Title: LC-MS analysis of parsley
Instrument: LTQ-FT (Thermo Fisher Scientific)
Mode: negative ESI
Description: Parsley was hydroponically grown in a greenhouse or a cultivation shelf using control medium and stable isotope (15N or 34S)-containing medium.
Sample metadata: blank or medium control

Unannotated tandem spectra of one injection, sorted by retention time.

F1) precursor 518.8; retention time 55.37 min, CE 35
263.3 : 7 | 327.0 : 8 | 377.3 : 13 | 421.8 : 5 | 427.4 : 5 | 431.2 : 5 | 455.2 : 16 | 456.1 : 18 | 463.5 : 4 | 474.7 : 15 | 476.8 : 5 | 480.1 : 7 | 481.0 : 6 | 482.3 : 100 | 489.1 : 6 | 495.8 : 4 | 498.3 : 14 | 501.1 : 8 | 509.6 : 5

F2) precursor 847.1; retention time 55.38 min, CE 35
275.4 : 32 | 770.5 : 16 | 815.3 : 63 | 823.8 : 52 | 824.6 : 31 | 828.6 : 88 | 831.9 : 100

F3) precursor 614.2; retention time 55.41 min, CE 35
293.7 : 6 | 456.3 : 7 | 495.6 : 6 | 508.3 : 29 | 517.1 : 7 | 536.0 : 13 | 539.9 : 5 | 540.7 : 12 | 545.8 : 16 | 546.9 : 9 | 551.2 : 8 | 561.2 : 15 | 568.1 : 30 | 568.8 : 17 | 570.3 : 14 | 571.1 : 44 | 577.3 : 20 | 580.9 : 7 | 584.9 : 18 | 585.5 : 11 | 586.9 : 21 | 593.2 : 31 | 595.5 : 60 | 597.0 : 42 | 604.0 : 52 | 605.0 : 100

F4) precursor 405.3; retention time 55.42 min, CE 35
341.3 : 13 | 359.3 : 100 | 361.3 : 8 | 369.6 : 12 | 387.1 : 13 | 388.0 : 5

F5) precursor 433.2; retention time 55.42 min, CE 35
191.1 : 11 | 251.0 : 5 | 277.2 : 15 | 333.3 : 6 | 337.2 : 10 | 348.2 : 4 | 349.1 : 17 | 351.4 : 39 | 353.6 : 5 | 355.4 : 17 | 365.2 : 6 | 369.4 : 49 | 370.5 : 5 | 371.4 : 40 | 373.5 : 8 | 385.8 : 21 | 387.2 : 81 | 389.5 : 9 | 390.1 : 10 | 395.2 : 9 | 397.4 : 53 | 398.3 : 11 | 415.0 : 100 | 415.8 : 17 | 423.7 : 25

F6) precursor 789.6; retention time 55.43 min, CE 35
509.2 : 34 | 681.2 : 93 | 716.3 : 14 | 743.6 : 100 | 744.3 : 13 | 753.0 : 53 | 771.5 : 26

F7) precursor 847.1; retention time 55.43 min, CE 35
669.7 : 21 | 782.0 : 33 | 799.0 : 19 | 808.5 : 24 | 828.8 : 51 | 829.6 : 45 | 830.5 : 49 | 840.0 : 100

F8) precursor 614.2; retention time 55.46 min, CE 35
440.5 : 15 | 475.4 : 47 | 486.4 : 12 | 499.9 : 33 | 517.9 : 23 | 528.6 : 28 | 544.9 : 100 | 550.8 : 15 | 570.0 : 49 | 570.7 : 17 | 571.5 : 6 | 576.4 : 13 | 584.0 : 26 | 585.9 : 50 | 586.8 : 30 | 590.9 : 8 | 595.7 : 82 | 597.7 : 28 | 604.6 : 65 | 606.2 : 30

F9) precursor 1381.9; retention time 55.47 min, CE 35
1129.4 : 100 | 1295.8 : 20 | 1298.2 : 69 | 1363.5 : 60

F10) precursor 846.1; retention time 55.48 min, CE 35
712.8 : 66 | 739.2 : 64 | 766.9 : 30 | 809.6 : 54 | 811.0 : 44 | 827.8 : 100

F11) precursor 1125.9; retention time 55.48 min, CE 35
910.6 : 22 | 1107.6 : 100

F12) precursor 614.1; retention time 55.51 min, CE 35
317.9 : 7 | 329.9 : 16 | 408.1 : 21 | 418.9 : 11 | 468.3 : 46 | 514.7 : 24 | 517.8 : 21 | 529.5 : 100 | 546.4 : 12 | 548.0 : 15 | 551.0 : 69 | 552.0 : 9 | 567.3 : 19 | 567.9 : 90 | 570.1 : 51 | 577.7 : 43 | 578.5 : 70 | 585.9 : 14 | 594.0 : 16 | 595.3 : 74 | 597.0 : 13 | 605.9 : 23 | 609.4 : 10 | 613.9 : 39

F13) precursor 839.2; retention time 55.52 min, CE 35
663.5 : 23 | 693.9 : 48 | 731.3 : 21 | 732.3 : 24 | 742.6 : 26 | 758.0 : 40 | 768.0 : 9 | 775.2 : 8 | 793.0 : 48 | 793.8 : 8 | 802.9 : 100 | 815.8 : 44 | 817.7 : 44 | 820.4 : 23 | 822.8 : 18

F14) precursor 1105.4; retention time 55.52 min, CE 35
897.7 : 54 | 1011.1 : 96 | 1051.1 : 53 | 1066.3 : 100 | 1086.0 : 25

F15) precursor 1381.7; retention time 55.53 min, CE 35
1326.1 : 87 | 1361.9 : 100

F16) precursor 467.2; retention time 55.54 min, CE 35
229.4 : 6 | 239.8 : 8 | 299.2 : 10 | 320.9 : 33 | 340.3 : 44 | 371.1 : 14 | 395.2 : 29 | 403.1 : 7 | 404.2 : 10 | 408.7 : 9 | 409.7 : 11 | 420.8 : 100 | 421.6 : 10 | 422.2 : 15 | 423.2 : 23 | 423.9 : 9 | 429.4 : 10 | 432.1 : 21 | 444.2 : 51 | 445.1 : 26 | 447.1 : 11 | 449.1 : 47 | 450.2 : 13 | 453.2 : 27 | 467.4 : 42

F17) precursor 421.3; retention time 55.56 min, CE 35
313.3 : 8 | 336.1 : 4 | 337.1 : 5 | 348.9 : 4 | 353.3 : 9 | 354.2 : 8 | 357.3 : 46 | 358.9 : 7 | 372.9 : 9 | 374.4 : 7 | 375.1 : 100 | 377.0 : 35 | 384.0 : 6 | 385.0 : 13 | 386.2 : 12 | 403.0 : 29 | 403.8 : 7 | 412.5 : 9

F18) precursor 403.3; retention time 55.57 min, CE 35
159.0 : 8 | 171.2 : 11 | 203.0 : 12 | 253.2 : 4 | 257.4 : 9 | 275.1 : 4 | 285.2 : 8 | 297.4 : 8 | 307.0 : 32 | 329.3 : 5 | 335.1 : 19 | 339.4 : 47 | 346.2 : 21 | 349.4 : 24 | 357.2 : 100 | 359.3 : 30 | 367.2 : 13 | 371.2 : 6 | 385.3 : 47 | 386.2 : 13

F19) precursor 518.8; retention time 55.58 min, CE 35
275.8 : 17 | 293.3 : 12 | 305.4 : 10 | 382.7 : 21 | 405.1 : 11 | 406.6 : 13 | 411.1 : 7 | 423.3 : 5 | 439.9 : 16 | 443.2 : 14 | 455.3 : 30 | 456.5 : 49 | 457.5 : 16 | 472.6 : 72 | 473.5 : 26 | 475.2 : 12 | 482.2 : 49 | 483.3 : 85 | 489.4 : 7 | 490.7 : 6 | 499.4 : 8 | 501.1 : 100 | 503.5 : 8 | 518.9 : 20

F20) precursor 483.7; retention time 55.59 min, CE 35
182.0 : 16 | 211.0 : 11 | 217.2 : 18 | 221.1 : 96 | 256.3 : 20 | 293.6 : 6 | 311.0 : 40 | 327.2 : 8 | 347.5 : 36 | 355.5 : 50 | 361.2 : 29 | 377.3 : 14 | 385.3 : 40 | 388.1 : 34 | 391.4 : 37 | 393.9 : 15 | 398.0 : 13 | 404.3 : 16 | 414.9 : 100 | 415.7 : 10 | 416.3 : 16 | 422.5 : 22 | 423.9 : 12 | 437.4 : 27 | 438.2 : 85 | 438.9 : 29 | 440.5 : 20 | 445.8 : 27 | 448.3 : 73 | 455.0 : 27 | 460.5 : 30 | 464.5 : 8 | 465.5 : 37 | 466.7 : 20 | 468.5 : 59 | 474.6 : 53

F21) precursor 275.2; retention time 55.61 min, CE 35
257.2 : 100 | 259.2 : 4

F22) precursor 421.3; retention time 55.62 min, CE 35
166.9 : 8 | 176.9 : 6 | 181.0 : 5 | 329.4 : 5 | 331.1 : 5 | 341.5 : 5 | 349.9 : 4 | 351.4 : 5 | 353.2 : 5 | 357.3 : 53 | 360.1 : 18 | 375.1 : 100 | 377.2 : 13 | 378.3 : 19 | 383.1 : 12 | 385.6 : 10 | 398.6 : 9 | 403.2 : 82 | 404.1 : 6 | 413.0 : 10

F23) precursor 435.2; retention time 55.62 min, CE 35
201.2 : 5 | 209.3 : 19 | 215.2 : 7 | 239.7 : 6 | 259.3 : 19 | 305.2 : 26 | 339.1 : 46 | 350.9 : 10 | 367.2 : 23 | 371.7 : 35 | 372.3 : 44 | 373.0 : 17 | 388.9 : 100 | 389.6 : 46 | 391.4 : 37 | 392.3 : 7 | 399.1 : 96 | 400.4 : 18 | 403.5 : 7 | 417.1 : 82 | 419.0 : 14 | 419.7 : 9 | 435.3 : 18

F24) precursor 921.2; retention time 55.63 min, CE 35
864.8 : 29 | 903.7 : 14 | 913.1 : 100

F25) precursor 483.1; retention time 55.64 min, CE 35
143.7 : 5 | 224.9 : 15 | 231.9 : 7 | 238.0 : 5 | 281.4 : 9 | 354.2 : 10 | 363.3 : 4 | 373.8 : 4 | 387.8 : 7 | 395.1 : 22 | 399.1 : 8 | 407.2 : 21 | 408.4 : 11 | 411.9 : 10 | 415.1 : 7 | 420.2 : 35 | 437.1 : 100 | 438.5 : 4 | 439.1 : 23 | 439.8 : 6 | 441.8 : 12 | 444.1 : 16 | 445.4 : 5 | 446.3 : 6 | 447.1 : 23 | 455.1 : 7 | 464.1 : 20 | 465.5 : 15 | 473.4 : 22

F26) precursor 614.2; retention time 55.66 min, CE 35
457.1 : 56 | 479.0 : 72 | 498.4 : 30 | 533.0 : 50 | 546.8 : 46 | 550.2 : 71 | 568.1 : 100 | 570.8 : 90 | 578.2 : 45 | 585.2 : 47 | 587.7 : 64 | 596.2 : 78

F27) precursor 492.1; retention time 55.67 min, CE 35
163.1 : 7 | 202.7 : 5 | 392.2 : 4 | 406.9 : 26 | 429.1 : 10 | 438.2 : 7 | 445.4 : 86 | 446.6 : 14 | 448.3 : 6 | 454.3 : 33 | 455.5 : 32 | 456.3 : 100 | 457.2 : 6 | 473.4 : 15 | 474.2 : 5 | 474.9 : 5

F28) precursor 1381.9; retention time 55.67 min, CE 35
1301.5 : 81 | 1312.9 : 56 | 1381.7 : 100

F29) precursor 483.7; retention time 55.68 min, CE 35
321.2 : 23 | 352.2 : 13 | 355.3 : 9 | 382.2 : 10 | 388.5 : 8 | 392.0 : 7 | 398.9 : 47 | 406.8 : 16 | 408.2 : 7 | 409.2 : 11 | 410.1 : 11 | 421.8 : 10 | 423.3 : 11 | 436.9 : 54 | 437.5 : 31 | 439.0 : 100 | 445.4 : 20 | 448.4 : 85 | 452.8 : 19 | 455.2 : 11 | 461.1 : 15 | 463.2 : 39 | 464.2 : 11 | 465.3 : 39 | 466.1 : 29 | 467.8 : 4 | 475.3 : 7 | 483.9 : 27

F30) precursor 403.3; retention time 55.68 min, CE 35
198.9 : 5 | 203.3 : 5 | 207.9 : 4 | 241.5 : 7 | 261.3 : 9 | 269.0 : 10 | 275.3 : 9 | 289.0 : 11 | 299.1 : 5 | 307.2 : 9 | 311.0 : 11 | 317.5 : 6 | 318.7 : 7 | 335.1 : 15 | 339.4 : 97 | 355.2 : 5 | 357.0 : 100 | 358.0 : 5 | 359.1 : 43 | 367.2 : 17 | 373.0 : 10 | 385.3 : 43 | 386.1 : 10 | 389.1 : 8 | 394.2 : 19
